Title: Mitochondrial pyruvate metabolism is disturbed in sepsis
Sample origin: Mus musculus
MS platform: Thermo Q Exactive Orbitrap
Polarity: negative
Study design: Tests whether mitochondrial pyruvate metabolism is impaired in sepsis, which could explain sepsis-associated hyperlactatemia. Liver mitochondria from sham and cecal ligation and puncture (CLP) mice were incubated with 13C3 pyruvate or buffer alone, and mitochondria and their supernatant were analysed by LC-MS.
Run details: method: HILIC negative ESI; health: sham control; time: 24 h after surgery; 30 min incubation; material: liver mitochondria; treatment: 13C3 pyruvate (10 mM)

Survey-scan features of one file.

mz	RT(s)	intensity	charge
208.950	47	6.5e6	-
91.921	47	4.8e5	-
233.867	47	7.8e6	-
177.968	47	5.6e6	-
232.869	47	4.2e6	-
220.960	47	2.7e6	1
174.954	47	1.8e6	-
211.929	48	1.5e6	-
101.061	48	8.0e5	-
271.939	49	3.3e6	-
143.035	49	2.0e6	-
125.024	49	1.3e6	-
97.029	49	6.5e5	-
127.040	50	1.4e6	-
109.029	50	8.0e5	-
257.924	52	5.3e5	-
116.927	54	8.8e5	-
114.056	55	6.2e6	-
201.025	55	1.6e6	1
207.967	55	8.7e5	-
155.002	56	1.9e6	-
158.939	56	9.9e6	-
122.025	56	1.5e6	1
145.051	56	7.6e5	-
317.975	57	8.8e6	1
161.045	57	7.1e6	-
316.977	57	4.7e6	1
101.024	57	3.8e6	-
100.934	57	2.9e6	-
113.024	57	2.8e6	-
166.087	57	2.1e6	-
131.035	57	2.0e6	-
115.040	57	1.6e6	-
90.019	57	1.5e6	-
303.960	57	1.3e6	-
302.962	57	6.6e5	-
112.986	57	6.4e5	-
129.056	57	5.6e5	-
399.978	57	4.2e6	1
398.981	57	2.5e6	-
400.976	57	1.1e6	-
237.005	57	9.0e5	-
467.967	57	7.8e5	-
297.025	57	7.8e5	-
385.962	57	6.7e5	-
235.979	57	6.4e5	-
147.020	57	5.5e5	-
198.931	57	4.9e5	-
127.001	58	9.6e6	1
481.982	58	3.7e6	-
480.984	58	1.8e6	-
563.986	58	1.1e6	-
562.988	58	7.6e5	-
482.979	58	4.9e5	-
291.006	59	4.7e6	1
209.004	59	2.0e6	-
645.988	59	7.8e5	1
727.991	59	5.7e5	1
644.991	59	5.6e5	-
373.009	60	4.9e6	1
455.012	60	3.4e6	1
141.014	60	1.2e6	-
865.026	60	7.6e5	-
169.048	61	7.7e5	-
701.022	61	2.3e6	1
619.020	62	2.3e6	1
831.032	62	5.6e5	-
947.027	62	5.1e5	1
388.028	63	6.7e6	-
537.016	63	2.8e6	1
783.024	63	1.0e6	-
879.543	63	8.3e5	-
470.032	63	5.9e6	1
529.038	63	6.8e5	-
1043.043	64	1.7e6	1
846.027	64	1.0e6	-
70.340	64	9.9e5	-
79.451	64	9.5e5	-
961.544	64	9.0e5	2
879.041	64	7.0e6	1
961.042	64	4.6e6	1
838.040	64	2.0e6	2
920.041	64	1.7e6	1
127.996	64	1.3e6	-
389.028	64	1.3e6	1
99.009	64	1.1e6	-
797.541	64	9.8e5	-
928.028	64	9.8e5	1
1002.043	64	8.9e5	-
920.543	64	8.2e5	1
887.027	64	7.7e5	2
764.025	64	7.3e5	-
715.539	64	6.9e5	-
723.024	64	5.9e5	-
805.528	64	4.7e5	2
872.033	64	4.7e5	-
797.039	65	1.3e7	1
485.002	65	5.0e6	1
649.009	65	4.4e6	1
731.011	65	4.1e6	1
